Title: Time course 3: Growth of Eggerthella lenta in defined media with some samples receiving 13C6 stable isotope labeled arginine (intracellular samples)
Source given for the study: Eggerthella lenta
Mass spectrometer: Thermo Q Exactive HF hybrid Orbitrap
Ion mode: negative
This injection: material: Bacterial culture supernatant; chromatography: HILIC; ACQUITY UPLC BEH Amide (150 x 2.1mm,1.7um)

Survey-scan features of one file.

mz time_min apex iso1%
259.8162 1.19 6.2e4 -
208.8720 1.19 6.2e4 -
211.8674 1.19 3.1e4 -
190.9371 1.19 2.8e4 -
215.0744 1.19 1.9e4 -
265.9123 1.19 1.4e4 -
235.8911 1.20 7.6e4 -
164.8744 1.20 4.7e4 -
209.9040 1.20 3.1e4 -
190.9178 1.20 3.1e4 -
222.8301 1.20 2.9e4 -
110.9758 1.20 2.9e4 -
143.9390 1.20 2.9e4 -
379.8660 1.20 2.7e4 -
145.9006 1.20 2.3e4 -
355.8502 1.20 2.3e4 -
182.8851 1.20 1.9e4 -
214.8604 1.20 1.4e4 -
172.8679 1.20 1.2e4 -
191.8933 1.21 4.8e4 -
148.9428 1.21 3.5e4 -
101.0244 1.21 2.9e4 -
247.8925 1.21 2.7e4 -
246.9277 1.21 2.0e4 -
100.0041 1.21 1.5e4 -
223.8724 1.21 1.5e4 -
165.9091 1.21 1.2e4 -
73.9707 1.22 7.4e4 -
159.8696 1.22 7.3e4 -
174.9562 1.22 6.2e4 -
293.1760 1.22 6.2e4 -
194.9056 1.22 4.5e4 -
68.0142 1.22 4.0e4 -
213.8836 1.22 3.9e4 -
180.9191 1.22 3.6e4 -
63.9926 1.22 3.0e4 -
388.8419 1.22 3.0e4 -
238.8862 1.22 2.8e4 -
221.8747 1.22 2.7e4 -
309.8600 1.22 2.6e4 -
138.9069 1.22 2.5e4 -
217.8616 1.22 2.4e4 -
357.8269 1.22 2.2e4 -
211.9147 1.22 2.1e4 -
91.0002 1.22 1.9e4 -
244.8971 1.22 1.9e4 -
206.9218 1.22 1.9e4 -
60.4752 1.22 1.8e4 -
89.9411 1.22 1.7e4 -
94.9807 1.22 1.7e4 -
344.8649 1.22 1.4e4 -
348.8705 1.22 1.4e4 -
184.9152 1.22 1.2e4 -
178.9160 1.22 1.0e4 -
191.8552 1.23 5.4e4 -
103.9203 1.23 4.8e4 -
148.9066 1.23 4.8e4 -
122.8941 1.23 4.7e4 -
141.8681 1.23 4.6e4 -
170.8842 1.23 4.5e4 -
340.8365 1.23 4.2e4 -
216.8539 1.23 4.1e4 -
143.8652 1.23 3.2e4 -
403.8318 1.23 3.1e4 -
294.8309 1.23 3.0e4 -
205.9235 1.23 2.8e4 -
123.9113 1.23 2.7e4 -
163.9136 1.23 2.7e4 -
350.8683 1.23 2.6e4 -
235.9087 1.23 2.6e4 -
320.8645 1.23 2.5e4 -
383.8480 1.23 2.3e4 -
493.8198 1.23 2.2e4 -
370.8394 1.23 1.9e4 -
118.9328 1.23 1.9e4 -
104.9282 1.23 1.8e4 -
62.9854 1.23 1.7e4 -
110.0248 1.23 1.7e4 -
276.0178 1.23 1.6e4 -
220.9272 1.23 1.3e4 -
389.7989 1.23 1.1e4 -
188.8949 1.23 1.1e4 -
165.0226 1.24 6.8e4 -
190.9786 1.24 6.1e4 -
191.9285 1.24 5.7e4 -
186.8979 1.24 4.6e4 -
209.9190 1.24 4.5e4 -
190.9186 1.24 3.8e4 -
231.9986 1.24 3.7e4 -
116.9527 1.24 3.5e4 -
150.9161 1.24 2.3e4 -
222.9138 1.24 1.9e4 -
201.9062 1.24 1.7e4 -
116.9236 1.24 1.6e4 -
212.9163 1.24 1.5e4 -
119.0170 1.24 1.5e4 -
251.0597 1.24 1.2e4 -
321.8725 1.25 5.8e4 -
353.8491 1.25 4.4e4 -
192.9328 1.25 3.8e4 -
334.8637 1.25 3.7e4 -
190.9387 1.25 3.1e4 -
335.8623 1.25 3.1e4 -
116.9059 1.25 2.9e4 -
360.8813 1.25 2.6e4 -
172.9580 1.25 2.6e4 -
212.0634 1.25 2.5e4 -
212.0859 1.25 2.3e4 -
264.9477 1.25 2.3e4 -
148.0438 1.25 2.2e4 -
213.9169 1.25 2.1e4 -
291.8545 1.25 1.4e4 -
229.9161 1.25 1.2e4 -
103.9499 1.25 1.2e4 -
185.0933 1.25 1.2e4 -
257.9014 1.25 1.1e4 -
159.8868 1.27 6.9e4 -
203.9368 1.27 6.4e4 -
204.9321 1.27 3.3e4 -
88.0405 1.27 3.0e4 -
364.8741 1.27 2.1e4 -
138.0197 1.27 1.6e4 -
218.9637 1.27 1.3e4 -
249.9219 1.28 4.0e4 -
231.8675 1.28 3.3e4 -
157.9312 1.28 3.0e4 -
354.0318 1.28 1.8e4 -
101.9412 1.28 1.6e4 -
240.8716 1.28 1.5e4 -
65.0145 1.28 1.4e4 -
143.0543 1.28 1.1e4 -
142.9290 1.29 5.1e4 -
171.9318 1.29 3.7e4 -
223.9088 1.29 2.8e4 -
177.9032 1.29 2.6e4 -
175.9246 1.29 1.9e4 -
199.8511 1.29 1.7e4 -
144.8914 1.29 1.6e4 -
189.9211 1.29 1.3e4 -
100.9150 1.30 1.7e4 -
213.8797 1.30 1.6e4 -
146.9277 1.30 1.5e4 -
132.9234 1.30 1.1e4 -
186.1138 1.30 1.0e4 -
165.8946 1.31 4.1e4 -
214.0813 1.31 1.6e4 -
130.9366 1.31 1.3e4 -
229.9010 1.31 1.1e4 -
201.8591 1.31 8.7e3 -
134.8947 1.32 7.6e4 -
174.9262 1.32 7.4e4 16
231.9939 1.32 3.5e4 -
102.9319 1.32 2.8e4 -
136.8917 1.32 2.6e4 -
147.9269 1.32 2.3e4 -
212.9372 1.32 2.2e4 -
192.9002 1.32 2.1e4 -
231.9428 1.32 1.9e4 -
164.8976 1.32 1.5e4 -
97.9314 1.32 1.5e4 -
261.8511 1.32 1.4e4 -
466.7948 1.32 1.4e4 -
100.9352 1.32 1.3e4 -
113.0245 1.32 1.3e4 -
155.8659 1.32 9.7e3 -
187.9892 1.32 9.1e3 -
206.9727 1.32 8.5e3 -
202.9291 1.34 6.5e4 -
233.9361 1.34 6.5e4 -
200.8590 1.34 3.6e4 -
119.9075 1.34 3.2e4 -
241.9138 1.34 2.8e4 -
146.9727 1.34 2.4e4 -
115.8988 1.34 2.1e4 -
115.9447 1.34 2.1e4 -
121.9046 1.34 1.5e4 -
153.8687 1.34 1.4e4 -
304.8701 1.34 1.0e4 -
206.1552 1.34 1.0e4 -
85.9466 1.34 9.9e3 -
90.9884 1.35 4.0e4 -
91.0001 1.35 1.8e4 -
145.9269 1.35 1.4e4 -
372.8083 1.35 1.2e4 -
169.8342 1.35 1.0e4 -
356.1715 1.35 1.0e4 -
112.9874 1.36 2.3e4 -
144.9553 1.36 1.7e4 -
273.9184 1.36 8.8e3 -
252.9165 1.37 5.8e4 -
125.8731 1.37 4.0e4 -
223.9012 1.37 1.6e4 -
227.0715 1.37 1.2e4 -
186.8882 1.37 1.1e4 -
163.8470 1.37 7.8e3 -
205.8398 1.39 4.8e4 -
207.8369 1.39 4.7e4 -
231.9961 1.39 3.8e4 -
209.8340 1.39 1.8e4 -
130.0591 1.39 1.2e4 -
